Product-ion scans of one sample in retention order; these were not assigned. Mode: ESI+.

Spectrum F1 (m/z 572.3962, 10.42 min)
<8%: 570.4102 570.3730 541.3792 504.4286 460.2654 437.1479 413.3191 406.9826 401.2697 400.2441 362.9219 349.0569 343.2838 249.1338 248.1278 220.1343 173.0818 158.9647
8-33%: 569.3783 235.1293 226.9496
>33%: 572.3904

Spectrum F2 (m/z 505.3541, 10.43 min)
8-33%: 503.4735 503.4010 503.3320 502.3741 472.7526 469.7239 446.4835 347.2962 344.7863 343.1769 321.2398 291.1205 265.1732 264.8654 257.3080 256.2984 256.2682 237.0938 185.8895 184.8814
>33%: 505.3494 270.3212

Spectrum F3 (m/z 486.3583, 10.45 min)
<8%: 484.5713 484.5066 483.5587 467.5563 464.8189 452.7842 449.3602 374.2321 372.9302 353.8139 334.3338 331.1788 306.2436 244.0921
8-33%: 375.2249 274.1575
>33%: 486.3559

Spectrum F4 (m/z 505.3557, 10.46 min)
8-33%: 503.4077 503.3024 503.2532 501.3307 488.4772 482.7929 472.2591 467.1518 465.3726 446.3781 445.3442 388.8481 340.0461 336.9226 284.3378 270.3175 256.3010 252.8747 242.2795 226.9502 184.8894
>33%: 505.3556

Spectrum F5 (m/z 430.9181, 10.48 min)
<8%: 429.3331 428.2834 428.2277 427.2808 361.3293 294.9427 228.0727 227.9518 173.1339
8-33%: 360.3274 320.8591 182.9028 159.9698 158.9614 109.1006
>33%: 226.9511

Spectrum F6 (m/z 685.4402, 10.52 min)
<8%: 666.6844 653.6138 586.4261 573.3229 562.4709 505.2066 491.0234 430.9097 403.2437 375.1360 365.2334 364.2485 363.9329 338.1368 307.2582 281.1753 224.1376 191.0894
8-33%: 664.4586 522.6051 226.9487
>33%: 685.4366

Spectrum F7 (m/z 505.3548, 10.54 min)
8-33%: 503.8208 503.4959 503.3475 502.5056 502.3447 445.3538 430.4554 419.3252 408.9967 362.9282 329.9667 320.8628 309.8943 303.7897 284.3358 270.3138 256.2986 191.1444 184.8877 152.1534 136.0584
>33%: 505.3501

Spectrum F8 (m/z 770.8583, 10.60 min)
8-33%: 770.8528 767.6095 767.4606 754.3009 711.6714 704.4845 634.8818 566.9202 566.8890 510.2837 498.8964 490.8649 434.3335 430.9131 389.2365 388.8479 362.9267 347.1224 268.9397 243.9245 158.9630
>33%: 226.9499

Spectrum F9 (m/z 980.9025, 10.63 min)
8-33%: 967.7213 915.8148 913.9064 881.3257 843.7712 814.9639 782.8290 702.8796 537.9810 530.5238 522.6027 496.5771 430.9145 403.2453 331.2408 236.1418 226.9514 200.9674 158.9636 152.0725
>33%: 495.5669 494.5648

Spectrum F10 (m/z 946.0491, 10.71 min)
<8%: 711.7770 503.3545 496.3122 470.3623 466.5292 459.3299 438.5157 430.9178 420.2957 362.9736 200.9475 198.0632
8-33%: 924.4050 900.8477 601.4430 508.5922 496.5727 438.1993 305.0988 226.9499
>33%: 495.5670 494.5644

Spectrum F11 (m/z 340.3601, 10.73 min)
<8%: 337.7939 324.2967 322.3130 321.3127 311.1461 303.3078 240.2267 198.1873 182.8975 182.2198 163.1445 132.0624 71.8863
8-33%: 338.3420
>33%: 340.3568

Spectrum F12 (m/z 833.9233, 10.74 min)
<8%: 831.6068 830.7258 830.5268 629.3820 566.8858 394.8711 369.2526 362.9296 352.8037 340.3544 313.1646 294.9395 276.2871 229.0147 181.0824
8-33%: 702.8584 498.9008 496.5699 430.9111 226.9517
>33%: 495.5675 494.5663

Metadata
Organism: Cyanobacteria
Acquired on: maXis
Preparation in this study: Cyanobacterial extracts fractionated in 96-well plates, analyzed by LC-ESI-qToF MS/MS on a maXis instrument.
Method: LC-ESI-qToF MS/MS, maXis
Dataset: Cyanobacteria
Repository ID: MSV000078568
